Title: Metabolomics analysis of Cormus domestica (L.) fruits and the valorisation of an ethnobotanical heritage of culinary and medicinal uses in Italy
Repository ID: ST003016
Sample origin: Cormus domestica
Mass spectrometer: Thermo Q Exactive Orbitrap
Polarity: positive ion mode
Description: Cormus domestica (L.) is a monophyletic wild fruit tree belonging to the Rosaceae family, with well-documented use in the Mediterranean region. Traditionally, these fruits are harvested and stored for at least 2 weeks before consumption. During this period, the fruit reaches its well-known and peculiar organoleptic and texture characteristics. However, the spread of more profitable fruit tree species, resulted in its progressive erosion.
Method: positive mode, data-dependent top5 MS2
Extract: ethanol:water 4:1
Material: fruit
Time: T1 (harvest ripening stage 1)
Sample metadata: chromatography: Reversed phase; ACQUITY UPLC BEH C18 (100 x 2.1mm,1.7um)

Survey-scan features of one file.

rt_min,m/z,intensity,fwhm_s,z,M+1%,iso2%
7.91,141.9585,3.9e6,17,-,-,-
7.91,423.2351,8.5e5,20,-,-,-
7.93,346.3102,6.5e6,10,1,26,-
7.93,266.1725,5.5e6,3,-,-,-
7.93,244.1906,5.2e6,3,1,14,-
7.93,226.1799,3.7e6,3,-,-,-
7.93,143.0334,7.7e5,6,-,-,-
7.93,289.1772,5.7e5,3,-,-,-
7.94,202.2163,1.3e6,3,-,-,-
7.94,297.1961,9.9e5,6,-,-,-
7.94,187.1803,8.7e5,3,-,-,-
7.95,127.9792,2.1e6,174,-,-,-
7.95,249.1847,1.5e6,4,-,-,-
7.95,271.1666,9.1e5,3,-,-,-
7.97,262.0329,2.6e6,4,-,-,-
7.97,351.1776,2.2e6,10,1,21,-
7.97,237.1457,2.0e6,7,1,12,-
7.97,240.0509,1.5e6,4,-,-,-
7.97,210.9992,1.2e6,3,-,-,-
7.97,367.2090,8.9e5,53,-,-,-
7.97,229.1796,8.7e5,7,-,-,-
7.97,115.0388,7.2e5,34,-,-,-
7.98,228.2320,1.0e6,6,-,-,-
7.99,279.0932,5.7e6,4,1,19,-
7.99,282.2038,5.6e6,4,1,14,-
7.99,228.1956,5.0e6,4,1,16,-
7.99,250.1776,4.8e6,4,1,12,-
7.99,301.0751,3.2e6,4,1,18,-
7.99,247.1302,2.1e6,4,-,-,-
7.99,165.1272,1.4e6,5,-,-,-
7.99,225.1485,1.3e6,5,-,-,-
7.99,74.0599,9.9e5,263,-,-,-
7.99,143.0334,6.5e5,3,-,-,-
8.01,249.1458,9.3e5,7,-,-,-
8.01,272.2582,5.7e5,3,-,-,-
8.02,447.2925,1.6e6,6,1,19,-
8.02,235.1664,8.9e5,4,-,-,-
8.03,295.1880,2.2e6,5,-,-,-
8.03,162.9914,1.3e6,128,-,-,-
8.03,323.1463,7.4e5,7,-,-,-
8.03,225.1958,7.4e5,3,-,-,-
8.03,443.2249,6.9e5,3,-,-,-
8.03,132.9828,6.9e5,200,-,-,-
8.05,129.0521,5.0e6,101,-,-,-
8.05,125.9861,4.7e6,17,-,-,-
8.05,248.1044,2.7e6,4,1,18,-
8.05,226.1224,2.6e6,4,-,-,-
8.05,241.1406,1.6e6,5,-,-,-
8.05,190.9792,5.2e5,119,-,-,-
8.06,194.1514,4.2e6,3,-,-,-
8.06,185.9745,2.0e6,243,-,-,-
8.06,139.0544,1.5e6,184,-,-,-
8.06,323.1828,1.1e6,18,-,-,-
8.06,335.2191,1.1e6,5,-,-,-
8.06,347.1827,9.7e5,6,-,-,-
8.06,198.1851,9.4e5,3,-,-,-
8.06,181.0830,7.3e5,119,-,-,-
8.06,145.9897,5.8e5,143,-,-,-
8.07,223.1691,1.9e6,4,-,-,-
8.10,239.1251,5.9e6,5,1,11,-
8.10,346.3102,3.8e6,4,-,-,-
8.10,217.1432,2.3e6,5,-,-,-
8.10,245.1510,1.9e6,6,-,-,-
8.10,247.1666,1.6e6,5,-,-,-
8.10,383.1674,1.3e6,3,-,-,-
8.10,207.1741,8.0e5,6,-,-,-
8.10,228.2320,6.9e5,4,-,-,-
8.10,363.2139,6.9e5,10,-,-,-
8.11,261.1459,2.2e6,4,1,12,-
8.11,105.0333,1.7e6,4,-,-,-
8.11,239.1636,1.2e6,6,-,-,-
8.11,267.1930,1.1e6,7,-,-,-
8.11,362.3051,1.0e6,6,-,-,-
8.11,205.1585,7.1e5,4,-,-,-
8.11,221.1534,6.9e5,5,-,-,-
8.11,143.0335,6.4e5,6,-,-,-
8.13,349.1983,1.0e6,15,-,-,-
8.13,305.2085,7.4e5,5,-,-,-
8.14,348.3259,5.6e6,7,1,23,-
8.14,251.1615,2.8e6,5,-,-,-
8.14,243.1953,9.2e5,4,-,-,-
8.14,281.2086,8.8e5,4,-,-,-
8.15,291.1566,2.0e6,4,-,-,-
8.15,269.1746,1.3e6,4,-,-,-
8.15,527.3343,7.2e5,3,-,-,-
8.15,334.2740,5.3e5,3,-,-,-
8.17,125.9861,4.4e6,6,-,-,-
8.17,319.1878,1.2e6,9,-,-,-
8.17,235.1301,8.7e5,6,-,-,-
8.18,319.1515,4.3e6,3,1,17,-
8.18,297.1694,3.6e6,3,-,-,-
8.18,195.1380,7.1e5,20,-,-,-
8.18,143.0334,6.4e5,5,-,-,-
8.19,308.1854,1.6e6,4,-,-,-
8.19,330.1674,1.4e6,4,-,-,-
8.19,367.1725,1.3e6,5,-,-,-
8.21,346.3103,3.8e6,4,-,-,-
8.21,246.2426,1.4e6,3,-,-,-
8.21,253.1408,1.3e6,5,-,-,-
8.22,249.2059,1.6e6,5,-,-,-
8.22,194.1175,1.3e6,5,-,-,-
8.24,193.1196,1.4e6,3,-,-,-
8.24,263.0559,5.3e5,19,-,-,-
8.25,141.9585,4.0e6,15,-,-,-
8.25,348.9899,1.6e6,4,-,-,-
8.25,350.9869,1.5e6,4,-,-,-
8.25,329.0050,1.2e6,4,-,-,-
8.25,327.0080,1.2e6,4,-,-,-
8.25,225.1848,6.8e5,14,-,-,-
8.25,182.9854,5.5e5,121,-,-,-
8.26,125.9861,4.6e6,16,-,-,-
8.26,171.1378,1.3e6,6,-,-,-
8.26,233.1746,9.2e5,3,-,-,-
8.26,423.1987,7.3e5,6,-,-,-
8.26,364.3208,6.1e5,6,-,-,-
8.28,173.9847,5.8e6,106,-,-,-
8.28,317.1359,5.5e6,4,1,17,-
8.28,237.1458,2.6e6,5,-,-,-
8.28,197.1510,1.3e6,4,-,-,-
8.28,311.1832,1.2e6,11,-,-,-
8.28,277.1431,1.1e6,4,-,-,-
8.28,215.1640,6.4e5,8,-,-,-
8.29,172.1694,2.6e6,4,-,-,-
8.29,461.2354,1.0e6,3,-,-,-
8.29,194.1514,8.7e5,4,-,-,-
8.29,213.1847,5.9e5,10,-,-,-
8.30,353.2297,2.8e6,11,1,18,-
8.30,267.1565,2.2e6,5,-,-,-
8.30,348.2742,8.2e5,4,-,-,-
8.30,295.2266,7.4e5,11,-,-,-
8.30,249.1095,6.8e5,3,-,-,-
8.30,181.1585,5.8e5,7,-,-,-
8.30,273.2058,5.3e5,3,-,-,-
8.32,276.2684,2.9e6,3,-,-,-
8.32,259.0939,2.3e6,4,-,-,-
8.32,163.0388,1.3e6,5,-,-,-
8.33,134.9963,6.4e6,82,-,-,-
8.33,275.1616,4.7e6,3,1,16,-
8.33,253.1796,2.6e6,5,1,16,-
8.33,409.2195,1.3e6,16,1,24,-
8.33,160.0054,1.2e6,177,-,-,-
8.33,235.1680,1.0e6,11,-,-,-
8.33,411.2353,5.6e5,49,-,-,-
8.34,118.9789,6.6e6,199,-,-,-
8.34,263.1253,2.5e6,3,-,-,-
8.34,527.3343,1.7e6,5,1,40,-
8.34,181.1221,1.3e6,5,-,-,-
8.34,351.2140,1.1e6,17,-,-,-
8.36,346.3102,4.5e6,3,1,24,-
8.36,367.1725,9.2e5,6,-,-,-
8.37,134.9963,6.6e6,5,-,-,-
8.37,299.1828,2.9e6,4,-,-,-
8.37,241.1773,8.0e5,4,-,-,-
8.37,250.1185,6.2e5,3,-,-,-
8.37,250.2163,5.4e5,3,-,-,-
8.40,244.2270,2.2e6,4,-,-,-
8.40,305.2086,1.5e6,5,-,-,-
8.40,321.2035,8.7e5,11,-,-,-
8.40,151.1480,6.9e5,5,-,-,-
8.41,255.1564,6.5e6,5,1,13,-
8.41,348.3259,3.1e6,6,-,-,-
8.41,191.1793,1.4e6,4,-,-,-
8.41,201.1483,1.3e6,5,-,-,-
8.41,187.1327,1.3e6,5,-,-,-
8.41,311.2198,9.2e5,5,-,-,-
8.41,272.2582,8.8e5,6,-,-,-
8.41,253.2161,5.3e5,5,-,-,-
8.44,132.9581,5.7e6,200,-,-,-
8.44,307.1878,1.6e6,6,1,19,-
8.44,170.0962,8.2e5,8,-,-,-
8.44,299.2214,5.2e5,6,-,-,-
8.46,227.1639,2.7e6,4,-,-,-
8.46,209.1536,1.5e6,4,-,-,-
8.48,351.1776,1.9e6,4,-,-,-
8.48,343.2090,1.2e6,3,-,-,-
8.48,505.3343,7.2e5,7,-,-,-
8.48,246.2426,5.7e5,3,-,-,-
8.50,317.1722,3.0e6,4,1,19,-
8.50,277.1788,1.4e6,6,-,-,-
8.52,143.1065,3.5e6,4,-,-,-
8.52,437.1932,3.5e6,4,-,-,-
8.52,348.3259,3.4e6,3,-,-,-
8.52,252.2320,2.9e6,3,-,-,-
8.52,467.2615,5.9e5,56,-,-,-
8.52,377.2295,5.0e5,32,-,-,-
8.53,269.1723,9.7e5,6,-,-,-
8.55,346.3102,5.4e6,3,1,23,-
8.55,319.1879,8.6e5,7,-,-,-
8.56,307.2242,6.4e6,4,1,18,-
8.56,125.9861,4.6e6,10,-,-,-
8.56,181.1221,1.8e6,3,-,-,-
8.56,306.2637,1.2e6,3,-,-,-
8.56,311.2194,1.1e6,5,-,-,-
8.56,267.2317,1.1e6,4,-,-,-
8.56,203.1039,9.8e5,3,-,-,-
8.56,228.2320,7.1e5,4,-,-,-
8.56,383.2000,6.7e5,5,-,-,-
8.57,105.0334,2.7e6,3,-,-,-
8.57,167.0702,1.2e6,3,-,-,-
8.57,263.1616,1.0e6,5,-,-,-
8.57,143.0335,6.7e5,36,-,-,-
8.59,288.2895,4.2e6,3,1,21,-
8.59,115.0388,6.7e5,31,-,-,-
8.59,333.1671,5.2e5,3,-,-,-
8.60,341.1569,5.7e6,4,1,15,-
8.60,258.2790,9.1e5,3,-,-,-
8.60,286.2739,8.3e5,5,-,-,-
8.60,259.1303,5.8e5,3,-,-,-
8.61,253.1796,1.7e6,4,-,-,-
8.61,265.1773,1.1e6,8,-,-,-
8.61,319.1751,9.3e5,3,-,-,-
8.61,228.2684,9.1e5,3,-,-,-
8.63,275.1616,2.5e6,4,-,-,-
8.63,615.4034,2.3e6,3,1,42,-
8.63,637.3852,1.4e6,3,-,-,-
8.63,327.1784,1.1e6,5,-,-,-
8.63,308.1851,9.7e5,3,-,-,-
8.63,330.1674,8.1e5,3,-,-,-
8.64,337.1045,7.8e5,3,-,-,-
8.65,253.1408,5.7e6,5,1,13,10
8.65,151.0051,4.5e6,186,1,5,-
8.65,335.2190,3.8e6,9,1,19,-
8.65,129.1272,2.6e6,4,-,-,-
8.65,231.1588,2.0e6,4,-,-,-
8.65,281.1722,1.1e6,4,-,-,-
8.65,313.2371,9.0e5,11,-,-,-
8.67,299.1616,5.2e6,3,-,-,-
8.67,125.9861,4.4e6,18,-,-,-
8.67,221.1171,2.2e6,3,-,-,-
8.67,274.2738,1.9e6,5,-,-,-
8.67,309.2052,1.1e6,5,-,-,-
8.67,361.2346,9.2e5,6,-,-,-
8.67,319.1514,8.0e5,3,-,-,-
8.67,327.1565,7.8e5,3,-,-,-
8.67,301.1321,6.7e5,4,-,-,-
8.68,199.1691,5.2e6,4,1,13,-
8.68,348.3258,4.3e6,3,1,23,-
8.68,111.1167,3.9e6,4,-,-,-
8.68,267.1564,1.1e6,4,-,-,-
8.68,349.1983,1.1e6,5,-,-,-
8.68,217.1796,1.1e6,4,-,-,-
8.69,251.1978,1.8e6,5,1,18,-
8.69,393.2245,7.4e5,20,-,-,-
8.71,140.0680,1.5e6,101,-,-,-
8.72,172.1694,2.9e6,3,-,-,-
8.72,290.2840,1.6e6,3,-,-,-
8.72,194.1513,1.2e6,3,-,-,-
8.73,273.1095,1.4e6,3,-,-,-
8.73,272.2582,8.2e5,3,-,-,-
8.73,393.2607,7.0e5,5,-,-,-
8.73,340.2577,6.0e5,10,-,-,-
8.73,362.3050,5.8e5,3,-,-,-
8.75,317.2085,1.3e6,5,-,-,-
8.75,119.0841,9.3e5,5,-,-,-
8.77,119.0852,4.6e6,3,-,-,-
8.77,135.0802,3.8e6,4,-,-,-
8.77,446.2535,3.4e6,4,1,30,-
8.77,243.0957,2.7e6,4,-,-,-
8.77,499.1635,2.6e6,4,-,-,-
8.77,281.1382,2.4e6,4,-,-,-
8.77,488.3004,1.9e6,4,-,-,-
8.77,523.1301,1.5e6,4,-,-,-
8.77,505.1807,1.2e6,4,-,-,-
8.77,329.2296,7.3e5,5,-,-,-
8.77,502.2798,5.3e5,3,-,-,-
8.79,476.2640,5.7e6,4,1,28,-
8.79,444.2376,3.6e6,4,-,-,-
8.79,462.2484,3.3e6,4,1,30,-
8.79,197.1535,1.0e6,4,-,-,-
8.79,210.2214,7.8e5,3,-,-,-
8.79,228.2320,7.3e5,4,-,-,-
8.79,270.2789,7.2e5,3,-,-,-
8.81,348.3258,5.8e6,3,1,23,-
8.81,318.2789,2.1e6,4,-,-,-
8.81,274.2738,7.7e5,3,-,-,-
8.83,173.9846,5.1e6,3,-,-,-
8.83,251.1250,1.0e6,4,-,-,-
8.83,211.1691,8.1e5,7,-,-,-
8.83,233.1509,7.4e5,6,-,-,-
8.84,252.2295,6.2e6,4,-,-,-
8.84,212.2370,1.8e6,4,-,-,-
8.84,249.1459,1.7e6,4,-,-,-
8.84,207.1351,1.5e6,3,-,-,-
8.84,186.2214,1.3e6,3,-,-,-
8.84,419.2400,1.3e6,3,-,-,-
8.84,227.1639,1.0e6,4,-,-,-
8.84,221.1507,7.8e5,7,-,-,-
8.84,185.1534,7.2e5,4,-,-,-
8.85,335.2189,2.1e6,6,1,21,-
8.85,223.1665,1.9e6,3,-,-,-
8.85,301.2847,1.2e6,4,-,-,-
8.85,295.2265,1.2e6,7,-,-,-
8.85,263.1979,1.2e6,7,-,-,-
8.85,183.1741,5.7e5,6,-,-,-
8.85,321.1671,5.7e5,4,-,-,-
8.85,203.1793,5.7e5,3,-,-,-
8.87,323.2190,3.4e6,8,1,22,-
8.87,527.3340,2.4e6,3,-,-,-
8.87,333.2033,1.1e6,4,-,-,-
8.87,330.2635,5.1e5,4,-,-,-
8.88,296.2195,3.1e6,3,-,-,-
8.88,186.1850,1.6e6,4,-,-,-
8.88,267.1565,1.5e6,4,-,-,-
8.88,228.1956,1.2e6,3,-,-,-
8.88,208.1669,7.2e5,4,-,-,-
8.88,243.1353,5.9e5,6,-,-,-
8.89,302.2836,6.1e5,7,-,-,-
8.91,254.2476,3.5e6,4,-,-,-
8.91,241.1770,1.6e6,5,-,-,-
8.91,361.1981,1.4e6,3,-,-,-
8.91,247.1666,1.1e6,7,-,-,-
8.91,219.1951,7.0e5,3,-,-,-
8.91,367.2454,6.9e5,16,-,-,-
8.91,256.2632,6.7e5,8,-,-,-
8.92,271.2265,2.5e6,4,1,16,-
8.92,257.2108,1.3e6,6,-,-,-
8.92,265.1408,7.0e5,6,-,-,-
8.92,211.2054,5.9e5,10,-,-,-
8.92,193.1949,5.6e5,6,-,-,-
8.95,173.9847,4.5e6,10,-,-,-
8.95,141.9584,3.0e6,6,-,-,-
8.95,265.1772,1.7e6,9,-,-,-
8.95,198.1850,1.0e6,3,-,-,-
8.96,221.1171,2.7e6,3,-,-,-
8.96,294.2062,2.5e6,3,-,-,-
8.96,283.1878,1.4e6,4,-,-,-
8.96,337.2344,1.2e6,8,-,-,-
8.96,251.1615,1.2e6,6,-,-,-
8.96,135.1166,8.8e5,4,-,-,-
8.96,259.1303,7.2e5,3,-,-,-
8.96,331.1877,6.7e5,3,-,-,-
8.96,229.1796,6.3e5,4,-,-,-
8.96,161.0959,6.2e5,3,-,-,-
8.99,230.2477,5.8e6,4,-,-,-
8.99,297.2423,2.7e6,4,1,19,-
9.00,359.2401,5.8e6,3,-,-,-
9.00,90.9765,4.5e6,81,-,-,-
9.00,354.2847,3.2e6,3,-,-,-
9.00,415.2112,3.0e6,3,1,26,-
9.00,149.0960,2.7e6,4,-,-,-
9.00,453.1670,1.8e6,3,-,-,-
9.00,289.1793,9.9e5,7,-,-,-
9.00,363.2502,6.7e5,10,-,-,-
9.02,318.2789,5.0e6,3,-,-,-
9.02,409.2557,8.4e5,14,-,-,-
9.02,275.1161,7.1e5,3,-,-,-
9.02,115.0387,5.4e5,6,-,-,-
9.03,125.9861,4.1e6,8,-,-,-
9.03,338.2607,2.8e6,5,-,-,-
9.03,259.1664,1.2e6,5,-,-,-
9.03,269.1718,9.9e5,4,-,-,-
9.03,274.2735,8.8e5,3,-,-,-
9.03,227.1640,8.2e5,4,-,-,-
9.03,340.2582,8.1e5,7,-,-,-
9.03,277.1094,6.4e5,3,-,-,-
9.03,263.1615,6.2e5,6,-,-,-
9.04,348.3256,4.6e6,4,1,25,-
9.04,101.0082,2.2e6,133,-,-,-
9.04,191.1792,1.6e6,3,-,-,-
9.04,209.1898,1.3e6,8,-,-,-
9.04,223.2054,1.1e6,3,-,-,-
9.04,153.1272,9.8e5,5,-,-,-
9.04,288.9895,9.1e5,223,-,-,-
9.04,209.1535,8.3e5,6,-,-,-
9.06,91.0524,2.9e6,3,-,-,-
9.06,212.2369,2.9e6,3,-,-,-
9.06,311.1613,1.3e6,7,-,-,-
9.06,134.0963,1.2e6,3,-,-,-
9.06,335.1834,9.8e5,3,-,-,-
9.06,76.3245,8.5e5,3,-,-,-
9.06,365.2294,7.3e5,22,-,-,-
9.06,243.1950,7.0e5,4,-,-,-
9.06,267.0386,5.6e5,83,-,-,-
9.06,290.9864,5.4e5,104,-,-,-
9.07,141.9584,2.9e6,8,-,-,-
9.07,221.1896,9.7e5,5,-,-,-
9.07,265.2138,7.1e5,10,-,-,-
9.08,241.1771,5.3e6,3,-,-,-
9.08,183.1352,2.2e6,3,-,-,-
9.08,270.2423,5.7e5,4,-,-,-
9.10,127.0388,4.8e6,55,-,-,-
9.10,292.2243,1.9e6,4,-,-,-
9.10,221.1169,7.7e5,4,-,-,-
9.10,172.9877,6.1e5,157,-,-,-
9.10,143.0336,5.6e5,35,-,-,-
9.11,471.3464,6.2e6,3,1,32,-
9.11,325.1982,2.9e6,3,-,-,-
9.11,140.0680,1.9e6,23,-,-,-
9.11,453.3357,1.8e6,3,1,32,-
9.11,605.3356,1.1e6,3,-,-,-
9.11,339.2142,9.1e5,4,-,-,-
9.11,506.3837,7.3e5,3,-,-,-
9.11,425.3409,7.1e5,3,-,-,-
9.11,405.2609,6.9e5,8,-,-,-
9.12,302.2840,2.5e6,6,1,26,-
9.12,272.2582,1.7e6,3,-,-,-
9.14,335.2190,2.9e6,6,-,-,-
9.14,338.2604,2.6e6,3,1,25,33
9.14,349.0597,1.0e6,3,-,-,-
9.14,327.0777,7.2e5,3,-,-,-
